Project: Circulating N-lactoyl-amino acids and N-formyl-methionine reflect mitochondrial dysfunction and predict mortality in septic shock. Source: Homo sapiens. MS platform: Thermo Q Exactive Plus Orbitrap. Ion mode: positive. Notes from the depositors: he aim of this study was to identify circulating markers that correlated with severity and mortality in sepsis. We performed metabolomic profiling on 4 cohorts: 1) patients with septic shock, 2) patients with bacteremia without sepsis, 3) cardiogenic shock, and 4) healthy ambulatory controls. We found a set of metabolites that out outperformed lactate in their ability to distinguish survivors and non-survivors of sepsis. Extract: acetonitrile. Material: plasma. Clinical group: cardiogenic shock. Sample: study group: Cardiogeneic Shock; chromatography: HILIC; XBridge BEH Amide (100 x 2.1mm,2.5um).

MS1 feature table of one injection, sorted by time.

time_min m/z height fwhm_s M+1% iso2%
4.53 262.038 5.9e5 8 12 6
4.53 204.087 5.6e5 10 7 -
4.53 184.058 3.0e5 6 - -
4.53 230.139 2.4e5 7 - -
4.53 87.063 2.0e5 5 - -
4.53 75.055 1.7e5 82 - -
4.53 120.102 1.5e5 7 - -
4.53 192.102 1.4e5 9 - -
4.53 187.058 1.2e5 6 - -
4.53 359.108 1.0e5 6 - -
4.53 147.022 1.0e5 6 - -
4.53 188.049 8.6e4 5 - -
4.53 284.020 8.5e4 6 - -
4.53 73.076 6.5e4 9 - -
4.53 127.087 6.3e4 71 - -
4.53 176.029 6.1e4 5 - -
4.53 172.071 5.5e4 24 - -
4.53 136.048 4.2e4 23 - -
4.53 82.053 4.1e4 28 - -
4.53 130.097 4.1e4 7 - -
4.53 302.038 3.7e4 9 - -
4.55 122.081 6.7e5 11 5 -
4.55 148.043 5.9e5 5 - -
4.55 217.118 5.1e5 5 - -
4.55 85.028 4.1e5 6 - -
4.55 162.014 4.0e5 5 - -
4.55 102.037 3.9e5 5 - -
4.55 204.044 3.2e5 6 - -
4.55 154.047 3.1e5 6 - -
4.55 239.100 2.6e5 5 - -
4.55 151.058 2.4e5 5 - -
4.55 87.026 2.2e5 6 - -
4.55 359.124 1.9e5 6 - -
4.55 215.064 1.5e5 6 - -
4.55 243.139 1.4e5 5 - -
4.55 430.161 1.3e5 7 - -
4.55 175.071 1.3e5 5 - -
4.55 159.065 1.2e5 5 - -
4.55 189.123 1.1e5 5 - -
4.55 151.055 1.1e5 5 - -
4.55 90.055 1.0e5 6 - -
4.55 477.213 1.0e5 10 - -
4.55 606.328 9.3e4 6 - -
4.55 137.071 9.3e4 23 - -
4.55 262.119 8.2e4 7 - -
4.55 219.136 7.1e4 5 - -
4.55 219.026 6.8e4 5 - -
4.55 180.099 6.5e4 5 - -
4.55 501.198 5.8e4 7 - -
4.55 386.124 5.6e4 5 - -
4.55 321.976 5.1e4 6 - -
4.55 288.087 4.8e4 6 - -
4.55 112.076 4.6e4 24 - -
4.55 379.124 4.5e4 5 - -
4.55 270.108 4.5e4 10 - -
4.55 209.996 4.4e4 5 - -
4.55 224.095 3.8e4 6 - -
4.55 375.098 3.7e4 5 - -
4.57 203.052 9.6e5 6 - -
4.57 222.097 8.8e5 6 - -
4.57 194.022 8.1e5 6 - -
4.57 200.128 6.6e5 6 - -
4.57 247.079 3.8e5 4 - -
4.57 228.117 3.7e5 4 - -
4.57 350.121 3.1e5 6 - -
4.57 306.002 2.8e5 7 - -
4.57 224.113 2.7e5 5 - -
4.57 356.141 1.3e5 6 - -
4.57 302.196 1.2e5 5 - -
4.57 251.981 1.2e5 6 - -
4.57 433.071 1.2e5 5 - -
4.57 148.114 1.1e5 6 - -
4.57 220.151 1.1e5 5 - -
4.57 134.031 9.0e4 5 - -
4.57 263.053 6.2e4 5 - -
4.57 327.983 5.9e4 6 - -
4.57 95.060 4.9e4 25 - -
4.57 88.022 4.6e4 6 - -
4.57 195.088 4.2e4 5 - -
4.57 163.053 3.9e4 24 - -
4.59 389.131 1.9e5 5 - -
4.59 128.107 6.8e4 12 - -
4.61 128.953 2.1e5 10 - -
4.63 118.043 7.4e5 6 - -
4.63 118.095 4.9e5 8 - -
4.63 367.150 2.2e5 7 - -
4.65 156.042 9.4e5 11 - -
4.65 262.178 6.0e5 6 - -
4.65 299.136 4.1e5 7 - -
4.65 325.152 4.0e5 6 - -
4.65 328.139 3.3e5 11 28 -
4.65 136.022 2.1e5 125 - -
4.65 334.159 2.0e5 13 - -
4.65 275.196 1.8e5 7 - -
4.65 71.073 1.7e5 9 - -
4.67 430.291 1.1e6 5 - -
4.67 378.259 8.7e5 6 - -
4.67 71.798 2.8e5 6 - -
4.67 83.060 2.5e5 17 - -
4.67 82.065 2.3e5 6 - -
4.67 273.121 2.2e5 7 - -
4.67 343.222 1.4e5 9 - -
4.67 97.040 1.2e5 45 - -
4.69 201.984 3.6e5 4 - -
4.69 98.096 1.8e5 11 - -
4.69 200.041 1.7e5 7 - -
4.69 248.199 1.7e5 11 - -
4.71 144.161 9.9e5 13 - -
4.71 118.128 5.0e5 9 - -
4.71 110.071 4.2e5 14 - -
4.71 152.068 3.8e5 8 - -
4.71 408.073 2.1e5 5 - -
4.73 433.031 5.0e5 7 - -
4.73 243.984 2.4e5 6 - -
4.73 204.087 1.2e5 13 - -
4.73 389.131 1.0e5 7 - -
4.75 228.010 6.4e5 7 - -
4.75 203.150 6.0e5 6 - -
4.75 178.086 5.4e5 7 - -
4.75 427.023 3.7e5 7 - -
4.75 799.109 2.7e5 6 - -
4.75 104.072 2.4e5 7 - -
4.75 322.099 1.5e5 5 - -
4.75 245.948 1.4e5 8 - -
4.75 638.051 1.1e5 5 - -
4.77 226.045 6.0e5 7 - -
4.77 277.212 5.2e5 6 - -
4.77 204.063 5.2e5 6 - -
4.77 104.112 4.9e5 6 - -
4.77 106.111 4.5e5 7 - -
4.77 177.134 4.1e5 5 - -
4.77 377.109 3.8e5 6 - -
4.77 104.118 3.8e5 6 - -
4.77 104.142 3.5e5 7 - -
4.77 104.113 3.5e5 7 - -
4.77 244.079 3.3e5 7 - -
4.77 116.107 3.3e5 11 - -
4.77 307.026 2.3e5 5 - -
4.77 380.095 1.7e5 6 - -
4.77 251.196 1.5e5 5 - -
4.77 348.069 1.4e5 7 - -
4.77 201.159 8.9e4 6 - -
4.77 109.065 8.7e4 5 - -
4.79 118.065 7.3e5 7 - -
4.79 121.065 5.3e5 7 - -
4.79 183.078 4.4e5 7 - -
4.79 391.101 4.2e5 5 - -
4.79 196.023 3.3e5 5 - -
4.79 134.060 3.2e5 7 - -
4.79 577.087 2.9e5 5 - -
4.79 137.059 2.1e5 6 - -
4.79 388.040 1.8e5 5 - -
4.79 164.070 1.7e5 7 - -
4.79 148.114 1.7e5 6 - -
4.79 246.095 1.6e5 5 - -
4.79 126.066 1.4e5 5 - -
4.79 241.079 1.2e5 6 - -
4.79 258.108 1.2e5 5 - -
4.79 128.107 8.2e4 14 - -
4.79 77.038 7.3e4 6 - -
4.79 477.213 4.1e4 8 - -
4.81 721.143 9.2e5 5 23 -
4.81 387.149 4.4e5 6 - -
4.81 107.049 3.3e5 6 - -
4.81 103.054 2.0e5 6 - -
4.81 150.055 1.5e5 5 - -
4.81 344.158 1.1e5 6 - -
4.81 286.128 9.7e4 5 - -
4.81 168.044 9.6e4 5 - -
4.81 291.105 8.9e4 6 - -
4.81 72.044 6.7e4 7 - -
4.81 122.096 4.0e4 9 - -
4.83 126.021 1.1e6 6 - -
4.83 699.161 8.2e5 5 - -
4.83 242.113 2.6e5 5 - -
4.83 246.108 2.4e5 7 - -
4.83 177.143 1.8e5 11 - -
4.83 337.175 1.6e5 7 - -
4.83 147.076 1.0e5 11 - -
4.83 180.087 9.8e4 11 - -
4.83 388.135 7.3e4 5 - -
4.83 194.102 5.6e4 7 - -
4.85 497.081 6.8e5 4 17 -
4.85 110.060 6.4e5 7 - -
4.85 122.081 6.4e5 12 - -
4.85 677.179 5.1e5 5 43 -
4.85 136.043 2.8e5 7 - -
4.85 463.137 2.6e5 5 - -
4.85 201.984 2.3e5 8 - -
4.85 483.172 8.9e4 6 - -
4.85 101.071 6.0e4 14 - -
4.85 392.287 5.1e4 12 - -
4.87 188.103 7.8e5 7 - -
4.87 74.024 6.4e5 6 - -
4.87 277.176 2.7e5 6 - -
4.87 303.191 2.2e5 6 - -
4.87 159.113 2.0e5 11 - -
4.87 115.061 1.7e5 12 - -
4.87 622.095 1.4e5 5 - -
4.87 747.110 1.3e5 5 - -
